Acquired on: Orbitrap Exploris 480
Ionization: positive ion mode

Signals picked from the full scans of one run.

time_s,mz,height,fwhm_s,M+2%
169,1115.933,9.4e4,9,-
169,1123.773,8.6e4,9,-
169,1130.964,8.1e4,9,-
169,1108.818,7.4e4,9,-
169,1127.040,5.2e4,5,-
169,1126.447,5.2e4,4,-
169,1122.018,4.5e4,8,-
169,1112.058,2.8e4,4,-
169,1120.349,2.3e4,9,-
169,1137.907,1.9e4,8,-
169,1145.762,1.7e5,9,69
169,1110.609,1.7e5,9,-
169,1120.578,1.7e5,9,-
169,1103.957,1.6e5,9,-
169,1128.315,1.1e5,9,-
169,1129.783,1.0e5,9,-
169,1113.917,1.0e5,9,-
169,1133.973,8.2e4,9,-
169,1129.137,5.6e4,9,-
169,1125.755,5.3e4,9,-
169,1139.753,5.2e4,9,-
169,1123.687,4.5e4,4,-
169,1120.768,4.5e4,8,-
169,1114.477,4.0e4,4,-
169,1114.350,3.3e4,5,-
169,1146.273,3.1e4,7,-
169,1110.903,2.9e4,5,-
169,1121.290,2.7e4,9,-
169,1115.145,2.6e4,9,-
169,1148.877,2.5e4,6,-
170,1145.992,1.3e5,9,-
170,1101.797,1.1e5,9,-
170,1101.909,9.8e4,9,-
170,1116.742,9.4e4,9,-
170,1112.816,7.2e4,9,-
170,1139.574,6.2e4,9,-
170,1100.792,4.8e4,9,-
170,1142.926,4.7e4,9,-
170,1103.810,4.0e4,6,-
170,1131.494,3.9e4,9,-
170,1138.915,3.5e4,9,-
170,1137.266,3.2e4,4,-
171,1129.589,1.9e5,9,-
171,1129.986,1.4e5,9,-
171,1126.509,7.9e4,9,-
171,1107.960,7.3e4,9,-
171,1136.485,5.8e4,9,-
171,1109.718,3.9e4,6,-
171,1137.057,3.4e4,6,-
171,1131.226,3.3e4,5,-
171,1107.230,3.2e4,6,-
171,1145.855,3.0e4,4,-
171,1125.320,2.2e4,6,-
171,1116.283,2.0e4,5,-
173,1196.011,7.8e4,7,-
173,1193.283,4.1e4,4,-
173,1189.500,3.0e4,4,-
174,1197.051,8.1e4,5,-
174,1190.581,4.6e4,6,-
174,1187.699,4.2e4,7,-
174,1165.920,4.1e4,3,-
174,1188.902,3.8e4,9,-
174,1170.419,3.2e4,6,-
174,1164.652,6.2e4,6,-
174,1166.719,5.5e4,6,-
174,1185.470,5.2e4,5,-
174,1181.137,4.9e4,4,-
174,1162.918,3.7e4,9,-
174,1190.925,3.1e4,5,-
174,1198.628,2.9e4,6,-
175,1153.956,6.8e4,5,-
175,1180.724,6.3e4,6,-
175,1162.248,4.3e4,6,-
175,1167.372,3.5e4,6,-
176,1191.004,6.7e4,7,-
176,1170.508,5.4e4,5,-
176,1193.431,4.3e4,5,-
176,1191.114,3.5e4,4,-
176,1189.654,3.3e4,6,-
176,1187.912,3.2e4,6,-
176,1166.181,2.6e4,4,-
177,1197.532,6.7e4,4,-
177,1179.667,3.5e4,5,-
177,1171.762,1.2e5,8,-
177,1177.021,6.7e4,9,-
177,1151.119,5.9e4,6,-
177,1169.601,5.0e4,4,-
177,1195.219,4.0e4,4,-
177,1195.440,3.9e4,7,-
177,1170.341,2.6e4,5,-
178,1195.095,5.7e4,5,-
178,1154.866,5.4e4,9,-
178,1172.549,5.3e4,9,-
178,1166.024,5.1e4,8,-
178,1191.267,4.2e4,6,-
178,1181.038,4.0e4,8,-
179,1161.238,6.3e4,8,-
179,1189.271,5.0e4,5,-
179,1153.519,4.9e4,5,-
179,1193.495,4.4e4,5,-
179,1150.800,2.6e4,6,-
181,1151.451,3.4e4,6,-
